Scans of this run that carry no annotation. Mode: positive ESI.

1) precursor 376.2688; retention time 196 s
- strong (above 50% of base peak): 172.129
- medium (15-50%): 149.057 376.267
- weak (below 15%): 122.108 140.105 144.135 154.124 172.086 173.098 190.110 192.150 206.990 211.156 225.066 234.139 241.154 259.205 280.233 281.111 288.012 297.209 305.176 328.153 341.172 342.190 342.269 344.188 356.249 356.265 357.205 359.209 360.159 374.173 374.219 374.253 374.276

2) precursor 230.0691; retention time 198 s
- strong (above 50% of base peak): 105.033 215.023
- medium (15-50%): 106.037 150.060 160.991 179.002 197.008 207.053 225.065 230.072
- weak (below 15%): 88.033 91.041 95.088 100.985 136.115 149.049 151.066 156.178 160.957 161.014 163.024 169.127 176.125 180.006 181.028 212.096 212.137 216.021 220.036 225.047

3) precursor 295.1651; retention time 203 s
- strong (above 50% of base peak): 277.156 293.188
- medium (15-50%): 121.031 122.042 125.101 151.103 195.102 209.125 211.059 220.068 232.154 250.140 259.153 261.195 278.147 293.129 293.223
- weak (below 15%): 93.073 99.084 114.057 120.972 141.026 141.058 175.084 176.143 183.023 196.093 213.112 221.126 234.074 234.187 257.187 275.220 279.078 289.210 293.153

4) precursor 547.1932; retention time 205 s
- strong (above 50% of base peak): 337.104
- medium (15-50%): 233.081 338.107
- weak (below 15%): 337.021 339.105

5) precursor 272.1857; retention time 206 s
- strong (above 50% of base peak): 272.188
- medium (15-50%): 149.061
- weak (below 15%): 86.100 93.073 100.091 116.015 121.100 130.064 165.078 168.122 172.108 172.135 173.040 175.110 176.153 183.076 184.114 191.060 195.090 198.152 200.188 209.061 209.104 223.056 225.127 226.177 232.089 236.146 240.094 244.172 253.134 253.165 254.198 255.081 255.122 255.161

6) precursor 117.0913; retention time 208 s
- strong (above 50% of base peak): 117.094
- medium (15-50%): 89.060
- weak (below 15%): 87.044 89.927

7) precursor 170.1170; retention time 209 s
- strong (above 50% of base peak): 93.068 97.099 109.070 114.054 115.985 125.099 142.107 153.064
- medium (15-50%): 98.100 151.077 153.097
- weak (below 15%): 111.081 143.081

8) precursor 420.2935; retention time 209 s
- strong (above 50% of base peak): 233.076 249.146 420.299
- medium (15-50%): 109.066 137.047 207.141 211.094 216.110 227.107 229.129 230.144 232.146 234.082 364.167 401.196 418.206 418.244 418.283
- weak (below 15%): 125.052 172.132 177.120 183.098 184.183 221.135 233.004 239.111 246.132 294.119 311.150 355.154 358.155 364.243 365.221 400.257 401.271 404.242

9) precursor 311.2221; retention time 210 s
- strong (above 50% of base peak): 275.199 291.181 293.211 311.226
- medium (15-50%): 80.062 123.114 150.087 153.095 166.071 181.125 223.136 227.115 249.159 264.154 275.135 276.196 285.026 293.164 294.214 295.162 309.205
- weak (below 15%): 97.104 119.083 133.101 139.104 159.115 163.108 173.122 179.162 193.124 205.126 217.154 220.149 225.051 238.974 292.199

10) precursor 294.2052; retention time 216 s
- strong (above 50% of base peak): 159.119 234.159 234.182 275.195 276.190 277.195
- medium (15-50%): 91.059 95.049 95.076 97.107 101.052 101.063 105.061 122.097 130.001 133.096 150.058 151.117 155.116 161.085 164.116 171.093 186.085 200.091 209.118 209.159 216.162 219.135 223.057 234.214 235.188 238.133 247.083 257.202 259.154 267.046

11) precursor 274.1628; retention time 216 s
- strong (above 50% of base peak): 274.160
- medium (15-50%): 98.065 105.069 255.078 271.084
- weak (below 15%): 103.107 111.084 121.031 131.071 153.069 171.124 174.077 175.071 177.126 178.088 198.107 202.078 209.120 209.184 221.075 229.197 234.150 239.034 241.078 241.151 245.044 247.085 251.093 255.145 256.126 257.165 257.199 258.080 260.083 272.142 272.233

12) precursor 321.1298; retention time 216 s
- strong (above 50% of base peak): 321.131
- weak (below 15%): 101.088 105.070 123.045 125.059 130.047 134.087 147.086 151.077 171.088 171.145 172.992 192.082 197.013 203.126 203.149 205.094 209.067 210.083 223.103 239.184 247.088 251.152 252.163 253.128 259.151 267.203 289.159 296.201 303.155 304.227 304.694 305.172 305.228 306.187 319.146

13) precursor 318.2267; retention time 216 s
- strong (above 50% of base peak): 99.080 142.124
- medium (15-50%): 130.123 149.059 150.061 185.118 188.068 188.106 188.129 189.103 201.011 202.147 204.125 235.102 249.025 302.100 316.191 316.245
- weak (below 15%): 124.091 125.116 132.081 143.127 151.079 154.040 156.134 185.047 186.077 197.046 204.037 215.150 246.163 247.051 262.154 285.170 288.137 291.059

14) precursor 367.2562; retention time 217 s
- strong (above 50% of base peak): 365.137 367.258
- medium (15-50%): 365.197
- weak (below 15%): 123.080 158.125 165.134 193.132 194.084 209.102 211.112 250.107 304.251 322.236 330.199 331.236 337.224 349.168 349.208 350.237 365.234 365.256

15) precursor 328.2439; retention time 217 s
- strong (above 50% of base peak): 105.074 291.196 293.216
- medium (15-50%): 122.062 125.091 130.117 131.087 135.055 136.119 139.106 144.129 147.121 149.130 158.100 160.123 174.126 175.104 182.103 191.052 193.115 202.129 210.072 214.143 229.102 237.120 249.165 269.085 294.209 309.206 310.231 311.175 311.270 312.217 326.191 326.226 326.266

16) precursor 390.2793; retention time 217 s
- strong (above 50% of base peak): 390.282
- medium (15-50%): 104.068 276.176
- weak (below 15%): 104.054 112.071 149.009 154.061 172.127 173.096 180.073 193.073 195.109 196.133 200.145 200.161 201.141 203.109 204.159 208.100 218.117 233.055 242.961 251.118 265.141 275.179 277.185 291.191 302.147 320.146 357.135 372.275 373.196 373.226 374.190 388.172 388.246

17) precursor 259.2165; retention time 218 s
- strong (above 50% of base peak): 259.216
- weak (below 15%): 107.083 122.086 143.112 144.101 155.099 159.105 164.023 170.115 173.123 191.981 194.146 198.191 200.174 201.102 203.124 205.080 212.153 212.186 212.201 213.182 213.207 215.125 222.130 229.190 230.227 240.186 240.962 242.203 243.106 251.165 257.254

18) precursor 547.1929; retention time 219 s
- strong (above 50% of base peak): 337.102
- medium (15-50%): 233.078 338.106

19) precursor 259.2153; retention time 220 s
- strong (above 50% of base peak): 259.215
- weak (below 15%): 93.074 105.071 125.095 142.144 143.136 144.111 150.128 161.081 163.116 179.142 184.106 186.142 189.090 189.112 196.212 197.110 198.122 199.170 200.174 212.163 212.198 213.083 215.135 216.166 223.165 233.062 235.089 241.145 242.218 246.087 257.247

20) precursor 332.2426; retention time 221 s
- strong (above 50% of base peak): 149.062
- medium (15-50%): 144.140 157.150 173.111 182.116 200.118 214.144 314.227 315.125 330.246
- weak (below 15%): 93.068 105.073 107.083 112.089 132.103 145.141 149.034 150.061 151.079 156.136 158.110 161.069 164.145 167.089 172.129 175.094 175.120 189.097 195.138 200.175 219.073 241.189 254.206 287.146 296.226 313.243

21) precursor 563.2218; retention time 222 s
- strong (above 50% of base peak): 337.103
- medium (15-50%): 338.104
- weak (below 15%): 249.070 249.106 560.308

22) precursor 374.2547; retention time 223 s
- strong (above 50% of base peak): 142.124 356.238
- medium (15-50%): 84.048 88.078 113.098 114.131 160.132 170.156 173.059 182.151 184.135 185.122 185.171 187.103 188.162 191.129 195.097 200.129 204.118 211.132 214.143 226.064 238.139 245.104 245.126 256.152 257.154 296.229 297.224 313.286 325.175 338.228 341.169 356.184 372.234 372.257

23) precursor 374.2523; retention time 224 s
- strong (above 50% of base peak): 374.255
- medium (15-50%): 172.139 184.130 204.114 256.149 260.182 356.237 372.221
- weak (below 15%): 84.044 88.073 98.086 99.076 111.077 114.059 139.109 152.077 155.093 158.067 158.112 158.153 163.057 165.074 183.059 185.109 188.168 196.074 197.125 201.109 238.146 244.197 254.112 313.253 323.169 340.230 355.261 372.270

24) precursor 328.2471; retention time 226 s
- strong (above 50% of base peak): 328.243
- medium (15-50%): 137.095 172.134 173.116 184.137 185.128 202.144 211.134 275.202 291.195 293.208 309.207 310.235 311.210 312.255
- weak (below 15%): 97.075 100.040 116.096 130.119 135.083 141.090 153.092 156.129 165.103 167.105 182.118 186.107 211.115 223.132 226.148 233.136 265.140 273.139 275.096 284.238 309.169

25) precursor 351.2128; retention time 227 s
- strong (above 50% of base peak): 351.212
- weak (below 15%): 109.055 130.065 148.063 149.078 153.046 185.087 185.995 190.115 198.060 199.027 203.139 207.096 209.085 211.126 212.142 213.117 217.140 219.157 235.087 247.219 251.119 271.116 271.158 281.214 308.092 312.081 315.197 316.142 321.084 327.174 332.115 333.169 333.212 333.247 349.194

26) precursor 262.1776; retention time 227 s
- strong (above 50% of base peak): 93.043 105.035 105.069 107.093 108.087 109.101 110.070 112.092 125.091 152.079 156.058 156.082 163.075 178.171 190.124 193.071 195.100 198.088 209.057 210.092 217.136 220.186 225.179 227.044 227.070 227.106 229.076 229.133 242.983 243.190 260.203 260.241
- medium (15-50%): 181.089 189.085 191.144 199.044

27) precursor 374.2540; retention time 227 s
- strong (above 50% of base peak): 356.244
- medium (15-50%): 296.220 338.228 357.246 374.253
- weak (below 15%): 130.125 149.062 166.124 170.121 182.126 184.131 202.145 219.062 254.147 278.212 297.228 320.221 358.250 372.270

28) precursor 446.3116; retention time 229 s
- strong (above 50% of base peak): 446.305
- medium (15-50%): 160.099 233.078 332.206 428.267 444.274
- weak (below 15%): 113.064 118.088 134.090 160.012 165.126 217.028 222.084 223.116 223.156 227.121 234.082 235.067 242.171 243.098 244.138 245.130 256.211 258.209 261.097 289.154 314.197 332.153 334.200 395.209 412.192 426.240 429.213 430.227 444.170 444.306

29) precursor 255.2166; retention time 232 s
- strong (above 50% of base peak): 196.170 255.219
- medium (15-50%): 99.080 186.159
- weak (below 15%): 101.093 117.086 125.103 131.080 149.060 154.977 163.075 166.166 168.139 176.114 177.075 178.083 180.072 194.167 196.137 197.145 197.176 201.042 207.017 208.175 222.204 226.096 228.083 236.114 236.158 236.226 237.062 237.140 239.128 244.060 252.066

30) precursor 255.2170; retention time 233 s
- strong (above 50% of base peak): 196.171
- medium (15-50%): 105.073 163.078 196.143 220.175 247.088
- weak (below 15%): 137.129 156.080 177.165 191.086 197.158 197.177 198.157 219.123 229.083 231.049 236.156 237.097 237.223 238.212

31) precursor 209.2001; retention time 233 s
- strong (above 50% of base peak): 209.200
- medium (15-50%): 149.061
- weak (below 15%): 97.063 99.041 99.078 105.036 121.065 127.072 133.088 135.060 135.114 141.094 149.009 153.094 158.065 163.038 163.117 172.122 173.135 175.152 176.020 191.103 193.123

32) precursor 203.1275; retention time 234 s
- strong (above 50% of base peak): 203.131
- medium (15-50%): 125.095
- weak (below 15%): 97.096 140.143 153.088 157.125 158.081 163.112 171.096 185.084 186.105 189.086

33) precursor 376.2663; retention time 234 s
- strong (above 50% of base peak): 376.268
- medium (15-50%): 156.139
- weak (below 15%): 85.033 109.063 109.101 114.057 119.088 125.095 127.117 132.066 166.121 167.047 172.123 173.112 181.084 184.058 186.113 186.137 208.102 210.156 214.132 217.163 228.155 229.161 244.091 258.166 313.186 325.715 340.221 341.194 342.230 357.191 358.245 360.255 374.244 374.277

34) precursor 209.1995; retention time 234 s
- strong (above 50% of base peak): 209.200
- medium (15-50%): 105.035 149.059
- weak (below 15%): 83.078 93.039 93.074 99.045 107.089 111.082 127.073 152.121 163.101 163.140 164.143 165.124 173.077 173.106 173.123 175.137 177.049 181.097 188.993 190.097 191.099 192.145 193.122 193.160 203.060

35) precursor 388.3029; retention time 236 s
- strong (above 50% of base peak): 388.307
- medium (15-50%): 202.181 227.122 274.199 373.215 386.251 386.285
- weak (below 15%): 102.094 139.117 157.983 171.100 181.126 183.098 196.136 200.162 203.177 213.108 214.182 216.122 219.139 233.031 236.139 242.183 249.185 272.173 273.184 275.188 275.202 300.176 327.039 338.223 351.219 354.235 355.216 369.265 386.191

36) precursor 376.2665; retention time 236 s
- strong (above 50% of base peak): 374.245 374.280 376.268
- medium (15-50%): 95.082 107.052 107.064 119.076 123.082 149.065 153.097 155.110 172.082 173.113 175.118 181.063 181.102 186.102 188.171 189.114 195.098 198.155 200.163 204.068 210.114 254.143 290.687 293.091 295.227 314.146 323.054 328.191 338.196 340.111 359.226 361.241 374.193

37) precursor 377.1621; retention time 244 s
- strong (above 50% of base peak): 118.048 258.099 282.110 359.163 359.230 360.260 375.191 375.260 375.306
- medium (15-50%): 92.029 100.036 112.046 149.060 167.142 172.098 177.057 182.063 187.108 189.065 219.187 239.138 256.141 262.139 267.122 270.173 284.205 292.198 295.202 295.233 313.092 330.193 339.091 357.205 361.215 361.246 375.142

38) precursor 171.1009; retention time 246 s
- strong (above 50% of base peak): 85.066 93.071 107.046 107.087 125.081 153.094
- medium (15-50%): 85.045 90.061 105.029 131.108 135.077 143.109 146.943

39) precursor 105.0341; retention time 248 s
- strong (above 50% of base peak): 105.036
- weak (below 15%): 103.053

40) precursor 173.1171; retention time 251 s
- strong (above 50% of base peak): 155.106 173.115
- medium (15-50%): 109.104
- weak (below 15%): 91.043 101.026 113.062 113.103 127.097 150.010 150.056 154.127 157.101

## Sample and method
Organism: Homo sapiens
Mass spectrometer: maXis
Study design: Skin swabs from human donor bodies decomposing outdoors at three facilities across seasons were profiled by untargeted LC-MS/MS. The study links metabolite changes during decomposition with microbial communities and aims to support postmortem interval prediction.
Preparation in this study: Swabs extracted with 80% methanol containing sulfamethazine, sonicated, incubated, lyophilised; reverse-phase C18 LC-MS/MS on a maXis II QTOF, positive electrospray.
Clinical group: deceased
Extract: 80% methanol
Material: skin swab
Treatment: decomposition of donor body outdoors
Method: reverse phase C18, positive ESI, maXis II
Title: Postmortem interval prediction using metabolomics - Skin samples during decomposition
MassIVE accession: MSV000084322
